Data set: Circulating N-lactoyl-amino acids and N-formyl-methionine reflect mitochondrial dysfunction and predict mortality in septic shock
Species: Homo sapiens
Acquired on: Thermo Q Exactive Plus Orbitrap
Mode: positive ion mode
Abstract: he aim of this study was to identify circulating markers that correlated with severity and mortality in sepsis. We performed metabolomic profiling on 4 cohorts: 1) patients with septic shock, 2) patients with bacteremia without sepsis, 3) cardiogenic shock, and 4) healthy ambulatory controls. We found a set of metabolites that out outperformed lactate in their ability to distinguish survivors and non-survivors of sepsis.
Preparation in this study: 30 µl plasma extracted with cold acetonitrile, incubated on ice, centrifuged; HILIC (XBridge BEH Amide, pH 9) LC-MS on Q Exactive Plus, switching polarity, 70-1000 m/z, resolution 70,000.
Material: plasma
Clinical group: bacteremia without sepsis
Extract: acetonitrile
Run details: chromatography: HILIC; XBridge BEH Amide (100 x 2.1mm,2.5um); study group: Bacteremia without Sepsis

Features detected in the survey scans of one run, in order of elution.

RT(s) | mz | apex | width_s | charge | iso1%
199 | 79.228 | 9.1e4 | 8 | - | -
200 | 124.087 | 3.6e5 | 91 | - | -
200 | 425.189 | 2.2e5 | 5 | - | -
202 | 114.026 | 4.6e5 | 13 | - | -
202 | 286.144 | 1.6e5 | 10 | - | -
203 | 102.066 | 9.1e4 | 14 | - | -
203 | 79.450 | 9.1e4 | 6 | - | -
204 | 312.130 | 1.1e6 | 10 | 1 | 12
204 | 426.321 | 5.4e5 | 23 | 1 | 33
204 | 180.088 | 3.7e5 | 10 | - | -
204 | 272.186 | 3.4e5 | 13 | - | -
204 | 175.071 | 1.3e5 | 7 | - | -
204 | 79.006 | 1.0e5 | 7 | - | -
204 | 254.824 | 4.9e4 | 14 | - | -
205 | 367.223 | 5.5e5 | 9 | 1 | 21
205 | 229.082 | 4.9e5 | 9 | 1 | 10
205 | 282.160 | 3.8e5 | 12 | 1 | 26
205 | 328.212 | 2.3e5 | 12 | - | -
205 | 207.059 | 2.1e5 | 20 | - | -
205 | 142.086 | 1.7e5 | 9 | - | -
205 | 251.048 | 6.3e4 | 7 | - | -
205 | 313.983 | 4.6e4 | 12 | - | -
207 | 114.062 | 8.4e5 | 4 | - | -
207 | 160.133 | 4.8e5 | 10 | 1 | 8
207 | 133.050 | 2.5e5 | 9 | - | -
207 | 157.061 | 2.4e5 | 9 | - | -
207 | 211.071 | 2.4e5 | 9 | - | -
207 | 114.128 | 2.2e5 | 10 | - | -
207 | 175.054 | 2.2e5 | 10 | - | -
207 | 156.077 | 2.1e5 | 9 | - | -
207 | 97.028 | 1.5e5 | 9 | - | -
207 | 585.270 | 1.4e5 | 9 | 1 | 42
207 | 122.096 | 9.3e4 | 19 | - | -
207 | 351.066 | 9.1e4 | 9 | - | -
207 | 240.071 | 7.6e4 | 15 | - | -
207 | 216.196 | 6.3e4 | 6 | - | -
207 | 152.057 | 5.9e4 | 7 | - | -
207 | 83.086 | 5.9e4 | 5 | - | -
208 | 139.050 | 7.2e5 | 9 | 1 | 8
208 | 181.061 | 5.6e5 | 11 | 1 | 9
208 | 125.164 | 4.4e5 | 5 | - | -
208 | 257.150 | 3.9e5 | 9 | 1 | 13
208 | 176.128 | 2.3e5 | 5 | - | -
208 | 122.024 | 2.2e5 | 9 | - | -
208 | 179.147 | 1.4e5 | 4 | - | -
208 | 140.034 | 1.1e5 | 9 | - | -
208 | 223.071 | 9.8e4 | 9 | - | -
208 | 159.051 | 9.3e4 | 9 | - | -
208 | 278.069 | 8.3e4 | 9 | - | -
208 | 130.159 | 7.1e4 | 32 | - | -
208 | 201.087 | 6.9e4 | 7 | - | -
208 | 164.092 | 5.6e4 | 10 | - | -
208 | 119.126 | 5.2e4 | 21 | - | -
208 | 604.063 | 5.2e4 | 20 | - | -
208 | 375.066 | 4.7e4 | 6 | - | -
209 | 318.228 | 1.1e5 | 11 | - | -
209 | 251.103 | 4.6e4 | 7 | - | -
210 | 163.042 | 1.1e6 | 5 | - | -
210 | 259.093 | 3.0e5 | 9 | 1 | 10
210 | 206.102 | 8.7e4 | 11 | - | -
210 | 224.128 | 6.8e4 | 12 | - | -
210 | 404.301 | 5.9e4 | 8 | - | -
212 | 88.076 | 3.6e5 | 55 | - | -
212 | 199.083 | 1.2e5 | 9 | - | -
212 | 377.145 | 1.1e5 | 9 | - | -
212 | 337.274 | 9.7e4 | 9 | - | -
212 | 361.274 | 7.1e4 | 10 | - | -
213 | 150.113 | 4.7e5 | 6 | - | -
213 | 603.293 | 3.8e5 | 5 | 1 | 30
213 | 126.066 | 3.8e5 | 6 | - | -
213 | 154.072 | 2.8e5 | 9 | - | -
213 | 133.032 | 2.4e5 | 9 | - | -
213 | 621.303 | 2.2e5 | 6 | 1 | 38
213 | 102.128 | 1.8e5 | 8 | - | -
213 | 285.027 | 1.3e5 | 10 | - | -
213 | 638.330 | 9.6e4 | 6 | - | -
213 | 110.071 | 7.5e4 | 23 | - | -
213 | 259.173 | 6.8e4 | 20 | - | -
213 | 165.038 | 6.0e4 | 9 | - | -
213 | 583.324 | 5.8e4 | 8 | - | -
213 | 182.052 | 5.7e4 | 8 | - | -
213 | 599.319 | 4.8e4 | 11 | - | -
214 | 298.115 | 3.9e5 | 10 | 1 | 12
214 | 120.011 | 1.2e5 | 28 | - | -
214 | 207.049 | 1.1e5 | 10 | - | -
214 | 581.308 | 9.2e4 | 5 | - | -
214 | 164.046 | 8.2e4 | 9 | - | -
214 | 99.044 | 7.5e4 | 15 | - | -
214 | 112.112 | 6.7e4 | 10 | - | -
214 | 374.254 | 5.9e4 | 11 | - | -
215 | 112.051 | 3.5e5 | 8 | - | -
215 | 579.293 | 3.1e5 | 6 | 1 | 28
215 | 597.303 | 2.2e5 | 6 | 1 | 27
215 | 158.118 | 2.2e5 | 10 | - | -
215 | 244.093 | 1.9e5 | 9 | 1 | 15
215 | 88.064 | 8.2e4 | 22 | - | -
215 | 614.330 | 6.0e4 | 5 | - | -
215 | 181.044 | 5.1e4 | 9 | - | -
217 | 182.067 | 3.0e5 | 10 | - | -
217 | 227.175 | 2.4e5 | 8 | - | -
